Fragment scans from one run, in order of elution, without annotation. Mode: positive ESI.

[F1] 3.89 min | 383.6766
m/e           intensity [%]
255.100       2
304.126       2
313.140       4
359.671       3
360.676       3
368.674       6
369.170       4
374.673       12
375.178       4
383.678       100

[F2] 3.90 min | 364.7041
m/e           intensity [%]
86.097        100
136.077       33
175.067       9
292.104       9
332.176       9
345.033       9
354.176       15
354.667       11
363.034       10
363.166       14

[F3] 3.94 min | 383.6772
m/e           intensity [%]
130.063       5
313.137       4
360.677       2
361.689       2
368.667       4
369.677       3
374.672       10
375.176       5
375.677       2
383.679       100

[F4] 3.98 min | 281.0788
m/e           intensity [%]
87.035        69
121.029       86
145.105       60
187.070       74
227.112       100
239.237       94
245.856       63
256.956       63
263.136       80
270.989       86

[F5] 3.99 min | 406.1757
m/e           intensity [%]
165.093       100
166.095       18
181.053       15
199.066       12
282.149       17
285.133       18
297.885       14
335.189       15
397.167       44
406.171       31

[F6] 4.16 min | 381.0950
m/e           intensity [%]
139.099       10
149.068       8
161.062       8
293.002       9
312.164       8
313.142       13
341.873       9
366.074       10
379.176       9
381.099       100

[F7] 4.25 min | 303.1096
m/e           intensity [%]
229.050       25
237.025       13
259.098       100
260.104       13
263.004       19
269.923       17
273.092       17
285.176       14
290.046       14
303.108       21

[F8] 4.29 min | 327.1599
m/e           intensity [%]
93.071        37
107.088       38
128.057       34
188.056       33
255.067       72
256.084       30
261.055       32
271.102       100
285.111       76
297.109       98

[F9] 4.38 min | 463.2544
m/e           intensity [%]
95.084        15
123.119       15
161.134       18
179.144       21
237.145       30
238.156       19
305.172       33
323.187       39
341.197       100
342.202       24

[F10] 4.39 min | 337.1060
m/e           intensity [%]
186.901       11
202.957       7
222.072       8
253.109       9
258.880       9
294.897       8
310.025       9
312.904       8
312.935       8
337.108       100

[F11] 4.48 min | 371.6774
m/e           intensity [%]
177.056       5
326.671       3
327.155       3
340.660       5
343.079       5
345.137       3
349.661       5
362.672       3
363.171       3
371.679       100

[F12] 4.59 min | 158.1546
m/e           intensity [%]
106.994       21
116.012       14
116.976       10
118.974       12
125.005       11
133.964       12
133.981       38
142.983       19
143.013       10
158.156       100

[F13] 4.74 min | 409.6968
m/e           intensity [%]
153.064       10
193.027       10
195.053       16
292.899       12
359.865       10
363.103       11
368.885       19
388.890       12
398.723       12
409.702       100

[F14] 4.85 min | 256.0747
m/e           intensity [%]
167.143       42
189.057       24
195.140       100
202.028       31
204.038       27
218.035       65
226.044       34
229.053       29
234.945       23
252.952       34

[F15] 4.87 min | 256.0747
m/e           intensity [%]
149.061       55
189.057       60
195.138       65
204.027       49
205.046       80
218.035       72
219.038       59
234.946       93
236.038       100
252.958       89

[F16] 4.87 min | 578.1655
m/e           intensity [%]
213.045       11
275.037       10
371.058       33
373.130       9
386.085       60
387.082       15
394.098       9
395.093       13
401.110       10
578.164       100

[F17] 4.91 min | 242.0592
m/e           intensity [%]
159.042       39
185.062       33
187.076       53
189.054       100
201.058       36
212.039       33
213.019       40
213.058       43
222.032       50
240.054       59

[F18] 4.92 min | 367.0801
m/e           intensity [%]
145.027       6
152.104       6
275.081       8
334.099       7
345.062       8
357.158       8
365.045       7
365.100       38
365.144       7
367.083       100

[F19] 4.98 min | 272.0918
m/e           intensity [%]
147.118       4
186.058       6
214.051       7
214.945       4
229.074       7
234.081       4
245.121       4
254.087       7
257.065       33
272.094       100

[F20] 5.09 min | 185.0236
m/e           intensity [%]
133.039       50
133.980       51
143.971       29
152.082       27
158.035       27
161.038       49
166.836       30
170.041       92
172.970       100
182.055       50

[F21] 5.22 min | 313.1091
m/e           intensity [%]
105.049       15
149.057       25
165.057       15
251.050       14
252.052       14
266.912       19
269.077       16
299.089       17
302.089       14
313.111       100

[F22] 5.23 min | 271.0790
m/e           intensity [%]
206.027       12
212.024       15
213.028       10
221.046       10
233.039       100
242.043       35
244.034       12
251.042       32
252.062       21
260.073       40

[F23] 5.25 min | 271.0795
m/e           intensity [%]
204.019       35
212.031       23
224.066       22
227.038       21
233.040       100
242.045       47
244.026       32
251.040       51
252.062       74
260.078       28

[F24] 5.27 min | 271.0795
m/e           intensity [%]
176.021       65
181.007       40
233.043       96
237.171       41
246.059       55
251.034       37
252.058       91
256.264       100
262.055       58
266.974       48

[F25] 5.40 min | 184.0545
m/e           intensity [%]
133.978       41
149.017       18
152.031       41
161.036       48
162.012       19
168.061       18
169.992       21
170.042       100
179.049       77
182.055       18

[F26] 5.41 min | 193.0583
m/e           intensity [%]
153.040       30
161.037       30
169.065       39
170.042       100
170.086       45
175.087       33
179.046       50
184.056       60
188.066       32
193.062       70

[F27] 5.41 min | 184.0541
m/e           intensity [%]
113.963       33
124.030       24
131.970       28
152.032       41
159.968       47
161.038       100
170.044       86
177.049       27
182.052       23
184.052       42

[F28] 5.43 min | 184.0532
m/e           intensity [%]
113.963       42
141.959       26
159.969       27
161.037       48
161.137       15
170.043       100
170.220       17
178.027       17
179.050       63
182.051       19

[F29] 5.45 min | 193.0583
m/e           intensity [%]
133.020       20
135.042       14
143.019       11
152.034       12
152.160       13
161.038       51
170.043       100
179.047       32
184.058       12
193.056       58

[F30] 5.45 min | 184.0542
m/e           intensity [%]
141.968       12
142.992       12
159.969       12
161.037       86
170.041       100
170.217       12
173.045       25
177.009       13
177.973       10
179.047       45

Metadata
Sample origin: Citrus sinensis
MS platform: maXis 4G
Preparation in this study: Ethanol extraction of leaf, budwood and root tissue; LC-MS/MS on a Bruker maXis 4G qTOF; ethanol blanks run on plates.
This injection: strain: Parson Brown scion; setting: orchard grove; health: Sick; disease rating: 4; genotype: rootstock Sour Orange; material: Leaf; extract: ethanol
Title: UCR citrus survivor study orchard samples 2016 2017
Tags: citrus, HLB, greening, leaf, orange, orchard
